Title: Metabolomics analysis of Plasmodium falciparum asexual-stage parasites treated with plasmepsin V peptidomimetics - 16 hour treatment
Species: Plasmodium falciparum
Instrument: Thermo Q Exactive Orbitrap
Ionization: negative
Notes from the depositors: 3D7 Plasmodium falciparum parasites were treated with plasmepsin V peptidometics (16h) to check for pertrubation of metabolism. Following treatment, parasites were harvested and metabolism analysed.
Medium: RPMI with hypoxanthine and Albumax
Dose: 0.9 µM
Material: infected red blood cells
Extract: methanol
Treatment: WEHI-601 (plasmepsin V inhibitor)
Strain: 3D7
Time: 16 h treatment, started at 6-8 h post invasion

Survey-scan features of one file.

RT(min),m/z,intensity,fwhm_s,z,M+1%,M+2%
30.04,833.743,5.8e4,6,-,-,-
30.06,992.692,5.3e4,13,-,-,-
30.07,580.315,5.8e4,52,-,-,-
30.07,524.869,4.6e4,12,-,-,-
30.09,860.049,5.9e4,12,-,-,-
30.12,792.244,5.2e4,9,-,-,-
30.12,227.167,5.1e4,24,-,-,-
30.15,714.817,5.2e4,6,-,-,-
30.19,705.799,6.2e4,15,-,-,-
30.20,898.210,4.5e4,29,-,-,-
30.22,754.085,6.8e4,16,-,-,-
30.24,838.059,6.2e4,7,-,-,-
30.24,822.754,5.7e4,11,-,-,-
30.29,1142.617,4.8e4,11,-,-,-
30.32,666.782,4.9e4,11,-,-,-
30.33,239.140,5.3e4,10,-,-,-
30.38,792.247,5.5e4,11,2,49,-
30.43,96.988,1.0e5,28,-,-,-
30.45,599.833,6.0e4,26,-,-,-
30.50,666.282,6.6e4,33,-,-,-
30.50,727.782,5.2e4,12,-,-,-
30.50,548.826,5.1e4,4,-,-,-
30.53,420.877,6.1e4,18,-,-,-
30.55,100.972,4.4e4,3,-,-,-
30.58,736.800,8.6e4,15,-,-,-
30.59,855.728,7.3e4,12,-,-,-
30.68,485.853,5.1e4,7,-,-,-
30.68,800.772,5.0e4,9,-,-,-
30.68,355.873,4.5e4,7,-,-,-
30.69,488.309,5.1e4,22,-,-,-
30.69,105.936,4.8e4,21,-,-,-
30.71,860.052,8.0e4,6,-,-,-
30.71,390.378,4.7e4,7,-,-,-
30.71,188.906,4.4e4,10,-,-,-
30.72,1037.660,5.3e4,18,-,-,-
30.74,666.782,5.2e4,10,-,-,-
30.76,984.177,4.3e4,16,-,-,-
30.77,1056.651,5.2e4,18,-,-,-
30.77,724.776,4.7e4,6,-,-,-
30.77,233.155,4.5e4,6,-,-,-
30.81,842.764,5.2e4,11,-,-,-
30.81,684.110,4.4e4,8,-,-,-
30.82,746.755,5.5e4,4,-,-,-
30.82,809.791,5.4e4,5,-,-,-
30.85,655.292,5.4e4,13,-,-,-
30.87,944.023,5.9e4,9,-,-,-
30.89,121.030,5.8e4,12,-,-,-
30.89,633.299,5.1e4,11,-,-,-
30.94,739.762,4.5e4,5,-,-,-
30.95,792.246,6.5e4,18,-,-,-
30.98,758.763,6.3e4,10,-,-,-
31.00,705.799,6.2e4,5,-,-,-
31.02,716.790,7.7e4,8,-,-,-
31.03,979.348,4.7e4,9,-,-,-
31.05,939.702,4.4e4,7,-,-,-
31.07,820.779,5.6e4,8,-,-,-
31.07,188.957,4.4e4,14,-,-,-
31.08,420.878,8.6e4,21,-,-,-
31.08,652.817,6.5e4,11,-,-,-
31.08,630.835,5.6e4,10,-,-,-
31.08,798.800,4.6e4,10,-,-,-
31.10,119.050,6.4e4,16,-,-,-
31.10,504.859,6.1e4,11,-,-,-
31.10,714.818,5.1e4,10,-,-,-
31.12,686.780,5.5e4,5,-,-,-
31.16,652.788,8.6e4,22,-,-,-
31.16,878.211,4.6e4,7,-,-,-
31.16,454.351,4.6e4,6,-,-,-
31.16,390.379,4.5e4,8,-,-,-
31.18,860.049,7.1e4,19,-,-,-
31.18,746.754,4.7e4,6,-,-,-
31.18,325.904,4.3e4,12,-,-,-
31.20,100.973,5.3e4,5,-,-,-
31.20,842.765,4.9e4,25,-,-,-
31.23,101.989,7.5e4,11,-,-,-
31.24,129.092,4.8e4,9,-,-,-
31.26,833.744,7.8e4,23,-,-,-
31.26,666.781,5.3e4,11,-,-,-
31.26,817.399,4.7e4,13,-,-,-
31.26,656.139,4.5e4,20,-,-,-
31.28,730.784,4.8e4,20,-,-,-
31.29,944.025,4.4e4,9,-,-,-
31.31,864.728,7.3e4,45,-,-,-
31.31,683.820,5.8e4,7,-,-,-
31.33,580.815,4.8e4,9,-,-,-
31.34,661.451,7.7e4,12,-,-,-
31.36,727.781,6.6e4,29,-,-,-
31.36,769.772,6.2e4,11,-,-,-
31.41,724.776,6.1e4,10,-,-,-
31.41,325.904,5.0e4,5,-,-,-
31.41,220.147,4.9e4,4,-,-,-
31.41,710.119,4.8e4,20,-,-,-
31.42,96.988,1.3e5,52,-,-,-
31.42,630.834,5.1e4,21,-,-,-
31.42,1037.657,4.8e4,8,-,-,-
31.42,188.922,4.8e4,49,-,-,-
31.42,451.878,4.5e4,13,-,-,-
31.44,193.051,5.3e4,26,-,-,-
31.44,144.111,5.1e4,12,-,-,-
31.44,898.210,4.5e4,11,-,-,-
31.46,845.230,6.5e4,14,-,-,-
31.49,599.833,7.1e4,7,-,-,-
31.50,1120.633,5.1e4,7,-,-,-
31.50,984.175,4.5e4,20,-,-,-
31.52,809.790,4.8e4,9,-,-,-
31.52,100.979,4.6e4,17,-,-,-
31.54,143.071,4.6e4,7,-,-,-
31.55,723.461,5.2e4,8,-,-,-
31.55,906.738,5.0e4,10,-,-,-
31.55,992.689,4.9e4,9,-,-,-
31.57,853.757,4.6e4,10,-,-,-
31.57,714.819,4.3e4,7,-,-,-
31.60,895.370,5.9e4,7,-,-,-
31.60,702.792,5.2e4,24,-,-,-
31.60,716.129,4.9e4,7,-,-,-
31.62,652.816,7.4e4,21,-,-,-
31.62,100.998,4.7e4,5,-,-,-
31.64,772.247,5.9e4,9,-,-,-
31.65,666.782,5.8e4,18,-,-,-
31.65,188.957,4.6e4,7,-,-,-
31.67,738.115,6.6e4,9,-,-,-
31.68,516.332,5.5e4,5,-,-,-
31.70,100.979,4.6e4,10,-,-,-
31.72,898.208,6.0e4,6,-,-,-
31.72,144.111,4.6e4,7,-,-,-
31.73,800.772,6.0e4,11,-,-,-
31.73,250.036,5.2e4,17,-,-,-
31.75,655.291,5.6e4,5,2,69,-
31.78,739.762,6.5e4,20,-,-,-
31.83,416.842,4.3e4,3,-,-,-
31.85,917.725,4.7e4,3,-,-,-
31.86,527.333,4.4e4,4,-,-,-
31.88,1071.979,4.4e4,7,-,-,-
31.89,825.229,8.3e4,12,-,-,-
31.91,146.980,5.7e4,26,-,-,-
31.93,560.817,6.8e4,13,-,-,-
31.96,833.744,7.7e4,16,-,-,-
